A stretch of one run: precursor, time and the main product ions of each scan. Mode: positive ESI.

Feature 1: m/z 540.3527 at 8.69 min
135.005 (5), 150.968 (6), 168.105 (7), 214.165 (5), 232.125 (5), 285.241 (5), 287.173 (5), 374.261 (6), 417.260 (5), 457.025 (5), 480.479 (5), 490.434 (4), 499.003 (5), 504.351 (5), 508.009 (5), 519.007 (5), 529.362 (7), 529.858 (5), 530.365 (7), 537.881 (5), 538.380 (5), 540.355 (100)

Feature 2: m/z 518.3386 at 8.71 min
133.106 (4), 179.116 (4), 210.115 (5), 288.925 (4), 331.204 (4), 352.759 (5), 363.866 (4), 451.206 (4), 451.485 (4), 474.415 (4), 485.300 (4), 498.494 (4), 499.829 (4), 507.348 (4), 507.509 (4), 508.358 (4), 515.355 (11), 515.389 (5), 515.396 (11), 516.245 (7), 516.448 (4), 518.342 (100)

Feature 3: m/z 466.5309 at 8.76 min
181.076 (2), 226.951 (2), 239.144 (2), 265.160 (2), 290.755 (2), 306.921 (2), 318.122 (2), 322.227 (2), 326.877 (2), 399.177 (2), 418.904 (2), 419.022 (2), 420.367 (2), 425.306 (2), 427.192 (2), 430.282 (2), 435.013 (2), 437.282 (3), 444.221 (2), 464.310 (3), 464.454 (2), 466.534 (100)

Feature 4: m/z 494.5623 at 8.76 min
157.104 (5), 166.093 (8), 178.121 (5), 221.143 (5), 226.948 (11), 242.281 (9), 277.099 (5), 280.188 (6), 288.917 (5), 293.964 (6), 322.245 (6), 351.206 (5), 379.239 (5), 383.690 (6), 413.076 (6), 415.064 (5), 416.151 (6), 437.823 (7), 481.262 (5), 485.844 (7), 492.549 (14), 494.565 (100)

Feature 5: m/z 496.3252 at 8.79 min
158.965 (6), 226.950 (5), 276.157 (4), 344.275 (5), 373.719 (4), 493.849 (6), 494.564 (100), 496.328 (48)

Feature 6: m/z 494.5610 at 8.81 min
89.064 (2), 133.088 (3), 177.114 (3), 226.954 (6), 232.130 (3), 240.136 (2), 277.932 (2), 279.227 (2), 288.927 (3), 298.306 (2), 344.042 (3), 356.909 (2), 373.713 (2), 423.372 (2), 424.269 (2), 429.252 (2), 457.472 (2), 461.234 (3), 482.268 (2), 491.311 (3), 492.553 (3), 494.565 (100)

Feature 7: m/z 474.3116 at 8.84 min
133.987 (5), 141.128 (5), 158.968 (5), 166.089 (7), 199.124 (5), 200.959 (6), 210.117 (7), 283.171 (5), 315.162 (7), 316.180 (8), 324.808 (5), 351.214 (8), 355.272 (7), 369.109 (6), 371.203 (5), 413.287 (5), 427.053 (6), 463.316 (10), 471.308 (11), 471.373 (6), 472.366 (14), 474.316 (100)

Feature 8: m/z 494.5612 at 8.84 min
197.052 (4), 226.948 (3), 242.286 (4), 244.295 (4), 271.320 (6), 288.924 (7), 294.278 (4), 320.149 (3), 340.170 (3), 355.962 (4), 360.864 (5), 371.165 (3), 373.207 (6), 393.039 (4), 409.183 (3), 423.757 (4), 425.163 (4), 430.011 (5), 469.157 (4), 492.151 (4), 492.558 (5), 494.565 (100)

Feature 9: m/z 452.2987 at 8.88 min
133.083 (4), 182.896 (4), 188.097 (5), 243.149 (4), 247.917 (4), 279.220 (4), 300.731 (5), 314.858 (4), 329.183 (4), 339.371 (5), 381.332 (6), 394.263 (4), 395.180 (5), 397.271 (4), 441.814 (4), 442.337 (5), 442.805 (4), 449.245 (4), 449.289 (5), 449.775 (4), 449.826 (4), 452.303 (100)

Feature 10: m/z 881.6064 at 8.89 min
176.180 (10), 226.955 (8), 242.929 (6), 294.941 (7), 298.901 (6), 371.161 (7), 399.205 (4), 466.545 (6), 469.148 (7), 473.152 (8), 495.578 (6), 543.127 (6), 608.893 (6), 630.560 (7), 782.620 (8), 809.320 (6), 813.078 (6), 844.845 (7), 846.002 (6), 879.097 (7), 881.617 (100)

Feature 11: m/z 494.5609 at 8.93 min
166.096 (3), 226.949 (6), 230.065 (3), 235.912 (3), 237.231 (3), 239.243 (3), 271.316 (4), 288.922 (6), 322.245 (3), 335.142 (3), 338.202 (3), 340.938 (3), 376.293 (4), 391.663 (3), 409.694 (3), 424.899 (3), 427.168 (3), 452.810 (3), 454.171 (3), 491.532 (5), 492.541 (5), 494.564 (100)

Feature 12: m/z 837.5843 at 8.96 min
197.891 (8), 219.923 (10), 226.953 (19), 294.944 (8), 309.297 (10), 336.320 (8), 420.898 (9), 424.894 (10), 430.913 (14), 443.865 (10), 473.766 (9), 481.263 (10), 566.887 (25), 567.097 (8), 582.492 (9), 592.515 (9), 598.050 (9), 702.862 (14), 746.608 (10), 770.564 (10), 835.506 (11), 837.591 (100)

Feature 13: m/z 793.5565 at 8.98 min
226.951 (6), 277.156 (5), 280.892 (5), 313.266 (5), 336.937 (8), 434.897 (5), 465.268 (8), 524.803 (5), 538.702 (5), 542.274 (6), 552.493 (8), 605.009 (5), 618.906 (5), 677.487 (5), 699.837 (5), 724.583 (5), 775.438 (6), 779.405 (5), 782.218 (5), 789.431 (5), 789.616 (5), 793.563 (100)

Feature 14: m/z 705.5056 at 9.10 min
158.960 (8), 178.887 (7), 179.177 (9), 226.953 (28), 228.952 (7), 289.153 (7), 292.260 (7), 297.931 (7), 362.938 (11), 389.214 (8), 430.908 (12), 432.912 (9), 451.342 (7), 466.544 (8), 498.898 (8), 612.536 (8), 623.007 (7), 633.736 (7), 636.404 (7), 662.264 (8), 701.565 (8), 705.513 (100)

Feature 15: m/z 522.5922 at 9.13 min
184.891 (2), 238.951 (2), 254.150 (2), 257.211 (2), 261.727 (2), 276.216 (2), 288.933 (2), 289.105 (2), 301.212 (2), 310.678 (2), 385.884 (2), 391.246 (2), 395.730 (2), 410.838 (2), 421.765 (2), 464.110 (2), 490.305 (2), 498.474 (2), 498.597 (2), 508.503 (2), 520.574 (3), 522.596 (100)

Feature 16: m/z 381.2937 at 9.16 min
99.052 (7), 103.958 (7), 109.096 (12), 133.100 (8), 134.114 (9), 144.984 (7), 147.939 (7), 158.189 (8), 200.058 (7), 223.131 (7), 266.042 (7), 274.097 (8), 276.070 (9), 279.207 (7), 295.190 (8), 304.136 (8), 331.220 (7), 348.296 (8), 359.745 (8), 360.251 (9), 379.267 (8), 381.296 (100)

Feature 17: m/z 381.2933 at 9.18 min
109.102 (20), 110.103 (5), 127.110 (3), 138.854 (3), 145.949 (4), 193.197 (5), 226.955 (5), 236.099 (5), 239.235 (3), 274.140 (5), 287.882 (3), 294.890 (3), 300.886 (4), 311.123 (4), 331.977 (3), 378.792 (10), 379.244 (3), 379.287 (6), 381.298 (100)

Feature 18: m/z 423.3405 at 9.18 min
115.109 (5), 288.918 (11), 313.203 (6), 327.266 (6), 365.178 (6), 375.942 (5), 384.818 (5), 386.228 (6), 394.081 (7), 423.344 (100)

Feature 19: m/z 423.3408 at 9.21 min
107.966 (4), 216.921 (4), 220.934 (3), 226.955 (10), 262.159 (5), 282.084 (4), 285.826 (3), 288.922 (14), 312.874 (4), 330.880 (3), 335.128 (3), 356.098 (5), 367.227 (4), 378.815 (3), 384.752 (5), 397.236 (6), 400.814 (3), 401.161 (4), 403.240 (3), 421.169 (4), 421.769 (4), 423.344 (100)

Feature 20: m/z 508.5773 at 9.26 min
196.820 (9), 209.013 (7), 212.248 (9), 226.951 (8), 237.216 (8), 242.024 (8), 254.238 (9), 284.337 (11), 301.172 (9), 306.892 (8), 343.249 (7), 354.110 (7), 357.315 (10), 372.016 (8), 440.063 (10), 447.322 (11), 454.378 (8), 491.321 (11), 505.461 (14), 506.257 (9), 506.461 (27), 508.580 (100)

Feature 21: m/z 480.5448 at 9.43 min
123.112 (6), 234.862 (5), 256.299 (6), 271.326 (6), 299.214 (6), 345.235 (6), 349.035 (6), 379.166 (6), 386.748 (9), 390.168 (5), 420.254 (6), 429.438 (4), 447.440 (6), 458.208 (6), 467.382 (5), 480.549 (100)

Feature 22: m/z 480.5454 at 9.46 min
221.152 (7), 267.095 (7), 282.324 (5), 364.266 (6), 370.835 (6), 371.174 (6), 413.202 (7), 427.328 (7), 435.375 (5), 441.293 (5), 442.969 (6), 444.805 (10), 449.172 (7), 463.745 (5), 476.395 (6), 477.955 (9), 478.312 (6), 478.554 (7), 480.550 (100)

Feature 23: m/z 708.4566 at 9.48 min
140.958 (9), 158.960 (7), 177.108 (9), 203.140 (8), 226.952 (14), 260.887 (9), 296.038 (8), 300.223 (8), 345.280 (9), 371.199 (8), 424.896 (8), 572.946 (9), 575.134 (16), 575.850 (8), 576.815 (9), 643.542 (8), 698.411 (9), 704.517 (9), 705.645 (8), 705.997 (18), 706.488 (20), 708.464 (100)

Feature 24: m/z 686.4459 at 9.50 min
68.066 (12), 175.141 (9), 204.954 (9), 226.955 (8), 300.254 (8), 313.274 (13), 362.931 (9), 386.231 (9), 472.282 (10), 503.480 (9), 546.950 (8), 548.818 (10), 552.848 (9), 604.494 (8), 621.416 (12), 642.079 (8), 670.565 (9), 670.760 (8), 683.978 (17), 684.439 (17), 684.472 (18), 686.447 (100)

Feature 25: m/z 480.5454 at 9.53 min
135.049 (5), 159.008 (5), 226.948 (5), 237.219 (5), 240.272 (5), 273.968 (6), 288.919 (5), 301.217 (5), 324.804 (4), 343.249 (4), 344.223 (4), 349.988 (4), 370.329 (4), 371.226 (5), 374.712 (4), 397.112 (5), 413.270 (4), 469.225 (7), 478.194 (5), 478.277 (6), 478.545 (4), 480.549 (100)

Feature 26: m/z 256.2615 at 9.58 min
66.014 (6), 104.874 (6), 113.061 (4), 115.078 (4), 137.133 (4), 163.160 (5), 188.979 (5), 189.162 (5), 195.986 (6), 197.138 (5), 207.185 (5), 215.898 (4), 219.165 (5), 231.058 (4), 233.053 (4), 240.129 (5), 241.934 (5), 254.136 (4), 254.187 (5), 256.262 (100)

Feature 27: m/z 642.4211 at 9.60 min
133.087 (7), 158.965 (4), 177.107 (4), 226.949 (10), 243.120 (4), 273.203 (4), 288.921 (3), 351.231 (5), 378.913 (6), 442.864 (4), 507.126 (4), 582.456 (4), 626.477 (4), 631.427 (5), 639.412 (7), 639.559 (4), 639.941 (24), 640.399 (8), 640.451 (15), 640.567 (4), 640.608 (7), 642.423 (100)

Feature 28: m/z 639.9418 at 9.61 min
166.106 (85), 215.141 (70), 263.125 (54), 277.181 (54), 291.151 (53), 363.088 (58), 375.211 (58), 383.330 (73), 446.874 (59), 448.158 (62), 506.505 (73), 526.325 (54), 540.530 (53), 548.377 (58), 594.791 (64), 603.109 (73), 626.540 (65), 631.956 (59), 637.327 (74), 637.391 (100), 637.978 (62), 639.943 (88)

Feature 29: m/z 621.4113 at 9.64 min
179.131 (23), 215.071 (25), 226.952 (26), 268.265 (23), 301.157 (23), 311.181 (28), 311.292 (46), 361.009 (25), 396.805 (27), 399.278 (25), 420.884 (25), 511.709 (24), 543.509 (31), 554.920 (37), 607.235 (28), 609.468 (25), 617.878 (27), 618.435 (24), 618.581 (23), 619.448 (24), 619.625 (24), 621.411 (100)

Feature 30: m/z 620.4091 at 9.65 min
111.121 (7), 128.955 (6), 199.123 (9), 219.208 (7), 226.956 (8), 241.277 (7), 291.127 (7), 311.297 (6), 338.343 (7), 349.257 (9), 365.191 (7), 382.321 (6), 385.385 (6), 388.882 (6), 430.916 (8), 483.778 (9), 609.940 (9), 610.447 (7), 611.327 (6), 617.535 (7), 618.431 (25), 620.411 (100)

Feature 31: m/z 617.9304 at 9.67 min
132.984 (49), 220.935 (54), 226.737 (49), 264.731 (47), 280.890 (48), 309.187 (48), 314.235 (47), 397.198 (56), 398.878 (47), 466.558 (46), 483.279 (65), 552.242 (49), 555.028 (43), 559.458 (51), 579.333 (47), 580.978 (53), 597.050 (59), 597.516 (47), 604.204 (64), 609.429 (53), 616.430 (46), 617.931 (100)

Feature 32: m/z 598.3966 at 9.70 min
74.059 (6), 158.964 (11), 214.155 (6), 226.949 (10), 265.262 (6), 288.174 (6), 288.931 (6), 293.157 (7), 332.904 (6), 342.263 (5), 353.011 (6), 461.279 (6), 462.269 (6), 562.384 (5), 563.177 (6), 570.335 (6), 587.393 (5), 594.844 (8), 595.386 (13), 595.900 (7), 596.421 (5), 598.397 (100)

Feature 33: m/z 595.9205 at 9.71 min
177.124 (59), 225.227 (74), 226.948 (72), 235.127 (87), 238.220 (63), 270.987 (100), 299.908 (65), 320.186 (79), 342.189 (72), 362.922 (63), 369.260 (65), 380.774 (66), 394.881 (57), 404.844 (56), 408.243 (81), 458.810 (59), 483.856 (68), 531.284 (60), 587.394 (65), 588.411 (59), 593.592 (74), 595.928 (90)

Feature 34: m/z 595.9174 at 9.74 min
142.934 (69), 177.107 (73), 184.889 (78), 226.956 (71), 275.140 (68), 276.164 (95), 276.263 (88), 288.924 (88), 291.290 (63), 315.160 (75), 347.815 (71), 371.147 (64), 389.839 (100), 399.282 (69), 467.525 (69), 495.570 (68), 524.814 (61), 564.287 (61), 584.921 (66), 592.356 (63), 592.390 (73), 593.345 (63)

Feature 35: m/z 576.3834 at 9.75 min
144.077 (11), 172.976 (7), 177.147 (5), 188.109 (10), 238.903 (9), 251.121 (5), 298.163 (6), 320.873 (5), 332.831 (5), 358.148 (5), 371.235 (6), 418.820 (5), 442.869 (5), 507.136 (9), 534.748 (5), 565.384 (9), 565.881 (17), 573.339 (5), 573.389 (6), 573.894 (16), 574.401 (6), 576.385 (100)

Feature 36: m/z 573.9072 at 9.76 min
117.956 (47), 149.070 (56), 266.282 (52), 294.952 (58), 300.987 (48), 377.225 (75), 380.276 (52), 406.251 (49), 437.195 (48), 438.312 (57), 511.704 (62), 534.522 (59), 537.499 (51), 540.895 (56), 543.346 (54), 545.091 (51), 545.258 (54), 553.546 (60), 562.917 (49), 565.394 (48), 570.824 (56), 573.901 (100)

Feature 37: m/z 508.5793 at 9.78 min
226.959 (4), 236.984 (4), 252.881 (4), 264.935 (4), 287.792 (4), 298.139 (4), 306.900 (4), 320.065 (4), 371.163 (4), 373.151 (4), 385.190 (4), 387.392 (4), 397.201 (4), 465.999 (4), 475.806 (4), 492.556 (4), 505.297 (5), 505.331 (8), 505.465 (4), 506.451 (4), 506.561 (6), 508.580 (100)

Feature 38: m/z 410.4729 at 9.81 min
125.089 (6), 131.086 (6), 158.188 (6), 184.895 (7), 186.228 (7), 220.982 (6), 222.936 (7), 242.279 (6), 272.020 (8), 371.152 (6), 371.381 (6), 384.920 (7), 401.245 (7), 407.182 (6), 408.338 (7), 410.471 (100)

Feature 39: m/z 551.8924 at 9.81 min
173.149 (35), 210.118 (39), 227.956 (54), 231.200 (33), 270.283 (32), 270.323 (37), 298.177 (40), 303.239 (45), 336.767 (33), 358.280 (41), 385.170 (41), 415.009 (33), 416.823 (40), 417.734 (36), 463.241 (33), 483.800 (38), 527.988 (84), 532.565 (35), 535.485 (33), 542.419 (35), 544.383 (36), 551.895 (100)

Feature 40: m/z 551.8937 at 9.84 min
132.943 (78), 170.939 (89), 188.101 (73), 226.956 (78), 254.284 (100), 270.309 (84), 276.158 (84), 285.249 (73), 376.132 (67), 413.264 (63), 416.844 (62), 417.730 (65), 436.785 (63), 451.086 (78), 495.543 (63), 537.015 (67), 543.889 (79), 544.200 (76), 544.530 (67), 549.324 (68), 550.307 (63), 551.896 (71)

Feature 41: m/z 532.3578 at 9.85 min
115.112 (3), 162.940 (2), 166.028 (4), 188.104 (3), 226.953 (5), 276.151 (3), 337.359 (3), 351.196 (3), 353.224 (3), 465.226 (3), 493.538 (3), 521.354 (5), 522.874 (4), 525.279 (2), 526.319 (3), 529.117 (3), 529.282 (3), 529.367 (4), 529.900 (3), 530.170 (3), 530.378 (5), 532.355 (100)

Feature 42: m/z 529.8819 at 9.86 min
158.962 (66), 184.889 (45), 186.905 (47), 221.136 (44), 226.952 (73), 241.132 (63), 242.930 (64), 256.957 (43), 276.158 (58), 306.908 (57), 320.185 (50), 342.340 (42), 377.206 (56), 395.224 (47), 421.243 (43), 442.878 (42), 463.117 (50), 518.764 (43), 521.359 (99), 521.866 (49), 527.393 (100), 529.886 (86)

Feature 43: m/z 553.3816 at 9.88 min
137.132 (3), 216.928 (3), 233.179 (4), 263.919 (3), 265.165 (4), 270.319 (3), 310.356 (3), 312.257 (3), 367.243 (4), 441.463 (3), 483.279 (3), 513.303 (4), 527.998 (4), 528.485 (3), 531.513 (3), 536.493 (4), 537.501 (3), 543.370 (5), 550.627 (8), 551.333 (7), 551.590 (3), 553.382 (100)

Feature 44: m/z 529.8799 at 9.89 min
91.907 (47), 177.134 (59), 226.953 (100), 252.188 (52), 254.151 (48), 298.173 (71), 299.256 (64), 341.350 (49), 350.809 (54), 362.931 (43), 395.228 (48), 435.816 (43), 465.215 (64), 517.967 (57), 521.368 (67), 521.865 (70), 522.365 (53), 526.602 (45), 527.195 (45), 527.294 (58), 527.383 (45), 529.874 (47)

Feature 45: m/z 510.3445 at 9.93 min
188.098 (3), 499.354 (4), 507.337 (3), 507.867 (3), 508.362 (3), 508.580 (63), 510.345 (100)

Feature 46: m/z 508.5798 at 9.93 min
70.950 (4), 137.137 (5), 144.078 (8), 158.962 (4), 188.101 (9), 213.038 (5), 236.164 (4), 243.147 (4), 273.183 (4), 293.232 (4), 303.898 (4), 314.242 (4), 314.842 (4), 372.352 (4), 373.211 (7), 373.712 (5), 410.477 (4), 453.010 (4), 474.825 (5), 486.227 (4), 499.359 (4), 508.580 (100)

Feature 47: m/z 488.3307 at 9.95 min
158.964 (5), 200.961 (6), 210.117 (16), 216.922 (5), 221.228 (5), 288.910 (5), 298.166 (5), 336.256 (6), 346.158 (5), 351.200 (6), 352.894 (6), 357.166 (7), 373.262 (7), 446.427 (5), 466.768 (5), 477.342 (7), 477.844 (7), 485.302 (8), 485.342 (9), 485.381 (5), 486.346 (6), 488.328 (100)

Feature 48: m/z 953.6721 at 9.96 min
158.972 (7), 310.896 (7), 380.145 (7), 389.042 (9), 414.259 (7), 446.886 (7), 477.165 (8), 522.595 (7), 592.385 (8), 598.859 (7), 617.413 (7), 621.414 (7), 654.457 (7), 684.691 (7), 792.790 (7), 876.161 (10), 891.073 (8), 897.476 (7), 949.868 (7), 950.936 (7), 951.758 (7), 953.672 (100)

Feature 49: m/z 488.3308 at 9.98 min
98.944 (6), 146.988 (5), 158.957 (5), 166.095 (7), 229.002 (4), 239.143 (4), 258.906 (5), 287.117 (5), 316.794 (4), 351.196 (5), 351.693 (12), 358.269 (5), 411.481 (5), 477.338 (5), 477.822 (4), 478.840 (5), 485.197 (4), 485.283 (6), 485.820 (5), 486.339 (6), 486.505 (5), 488.330 (100)

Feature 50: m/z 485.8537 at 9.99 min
116.055 (66), 144.078 (59), 188.992 (49), 226.956 (78), 264.145 (49), 362.928 (49), 384.155 (64), 386.327 (57), 420.247 (47), 420.455 (46), 465.531 (53), 474.344 (61), 477.335 (53), 477.839 (45), 482.551 (55), 482.658 (68), 483.268 (61), 483.353 (53), 483.392 (59), 485.854 (100)

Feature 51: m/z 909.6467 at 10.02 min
220.953 (4), 226.951 (19), 362.930 (5), 430.913 (5), 480.562 (4), 522.593 (13), 523.597 (4), 524.595 (4), 566.891 (7), 583.265 (4), 634.881 (10), 677.670 (4), 702.841 (6), 770.957 (5), 784.720 (4), 793.451 (4), 839.495 (5), 843.146 (4), 885.314 (4), 905.692 (4), 907.477 (7), 909.647 (100)

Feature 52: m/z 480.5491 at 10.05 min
147.126 (2), 209.205 (3), 226.958 (4), 254.281 (2), 256.301 (2), 268.203 (2), 284.178 (2), 312.294 (3), 328.013 (2), 351.689 (3), 353.857 (3), 361.110 (3), 413.266 (6), 423.177 (2), 441.300 (2), 446.268 (3), 446.798 (2), 475.285 (2), 478.251 (2), 478.532 (3), 478.727 (3), 480.550 (100)

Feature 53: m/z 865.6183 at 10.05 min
133.066 (7), 212.992 (7), 226.953 (21), 252.877 (9), 254.872 (6), 288.924 (6), 306.899 (7), 313.273 (8), 394.331 (6), 413.262 (11), 442.874 (6), 556.890 (7), 569.371 (7), 623.837 (6), 667.349 (7), 728.806 (7), 740.555 (7), 741.545 (7), 799.500 (6), 862.608 (8), 863.693 (7), 865.617 (100)

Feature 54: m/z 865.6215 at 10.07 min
184.889 (4), 226.270 (4), 226.949 (6), 318.876 (4), 320.875 (4), 332.218 (3), 374.351 (3), 387.047 (4), 388.843 (6), 412.782 (3), 413.264 (7), 431.920 (3), 582.830 (3), 620.829 (3), 760.083 (3), 773.279 (3), 807.357 (3), 860.207 (3), 862.701 (5), 863.572 (4), 863.677 (5), 865.620 (100)

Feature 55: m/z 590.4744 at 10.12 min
215.077 (3), 226.946 (3), 236.146 (3), 281.895 (3), 316.231 (3), 332.160 (3), 348.256 (3), 355.078 (3), 388.847 (3), 430.912 (3), 456.849 (5), 520.166 (3), 524.148 (3), 525.325 (3), 554.367 (4), 554.404 (3), 554.864 (3), 555.384 (5), 576.549 (3), 587.504 (4), 588.456 (7), 590.477 (100)

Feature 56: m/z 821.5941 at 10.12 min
141.092 (5), 161.924 (3), 184.887 (4), 211.117 (5), 226.951 (6), 227.235 (4), 252.874 (4), 276.935 (4), 362.929 (6), 365.058 (4), 446.912 (4), 478.527 (4), 592.495 (5), 622.412 (6), 652.423 (4), 657.363 (4), 752.564 (4), 806.097 (5), 817.505 (8), 818.517 (5), 819.487 (4), 821.595 (100)

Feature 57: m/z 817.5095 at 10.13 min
134.999 (40), 157.098 (41), 158.965 (72), 185.081 (40), 226.951 (98), 244.835 (48), 249.007 (46), 268.973 (42), 341.053 (47), 353.263 (68), 362.932 (41), 427.293 (45), 437.172 (45), 456.835 (39), 591.495 (100), 592.512 (43), 612.461 (67), 680.431 (66), 715.231 (45), 813.901 (48), 814.588 (41), 817.511 (96)

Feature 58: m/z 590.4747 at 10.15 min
194.123 (5), 200.955 (5), 226.957 (4), 235.135 (4), 259.092 (4), 263.115 (4), 282.279 (4), 359.400 (4), 456.830 (7), 494.237 (4), 494.600 (6), 495.579 (4), 508.769 (4), 518.030 (4), 524.832 (5), 554.854 (5), 559.316 (5), 576.649 (5), 583.229 (4), 587.428 (4), 587.552 (5), 590.476 (100)

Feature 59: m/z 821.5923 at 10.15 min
165.941 (8), 226.949 (16), 235.125 (7), 268.963 (7), 336.917 (11), 343.147 (7), 404.912 (7), 421.790 (7), 426.199 (7), 465.224 (7), 552.953 (7), 592.517 (7), 621.398 (7), 685.000 (7), 752.552 (7), 756.433 (10), 756.483 (7), 774.431 (7), 817.511 (9), 818.511 (8), 818.973 (8), 821.594 (100)

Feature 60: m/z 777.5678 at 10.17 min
158.963 (6), 185.130 (5), 216.913 (5), 226.950 (5), 233.174 (6), 299.154 (6), 302.155 (5), 305.179 (5), 309.124 (7), 311.195 (5), 351.226 (6), 366.310 (5), 414.266 (6), 420.892 (5), 447.930 (6), 522.599 (6), 604.546 (5), 646.829 (5), 738.378 (5), 774.872 (7), 775.633 (6), 777.568 (100)

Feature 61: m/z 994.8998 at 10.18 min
226.951 (6), 264.268 (5), 308.208 (4), 320.867 (4), 358.333 (4), 522.597 (100), 522.675 (6), 523.352 (5), 523.601 (52), 524.600 (12), 599.453 (4), 789.852 (4), 802.451 (4), 898.740 (4), 991.175 (4)

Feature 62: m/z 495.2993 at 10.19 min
113.133 (1), 158.967 (1), 200.950 (1), 226.951 (5), 242.283 (1), 270.311 (1), 276.148 (1), 288.920 (1), 294.938 (1), 320.179 (1), 356.918 (1), 362.924 (1), 377.341 (1), 413.266 (1), 414.265 (1), 427.297 (1), 453.786 (1), 455.059 (1), 477.727 (1), 492.550 (3), 493.553 (1), 495.301 (100)

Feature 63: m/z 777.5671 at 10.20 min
214.153 (5), 226.948 (14), 243.169 (6), 265.963 (5), 268.960 (7), 303.229 (6), 305.168 (5), 309.134 (6), 363.926 (5), 484.404 (7), 496.297 (5), 496.585 (5), 497.330 (5), 551.471 (6), 555.253 (5), 624.454 (5), 635.663 (5), 731.947 (5), 764.490 (5), 774.631 (9), 775.878 (9), 777.568 (100)

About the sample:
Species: Cyanobacteria
Instrument: maXis
Preparation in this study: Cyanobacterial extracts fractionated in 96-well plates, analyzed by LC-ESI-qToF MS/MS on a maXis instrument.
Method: LC-ESI-qToF MS/MS, maXis
Project: Cyanobacteria
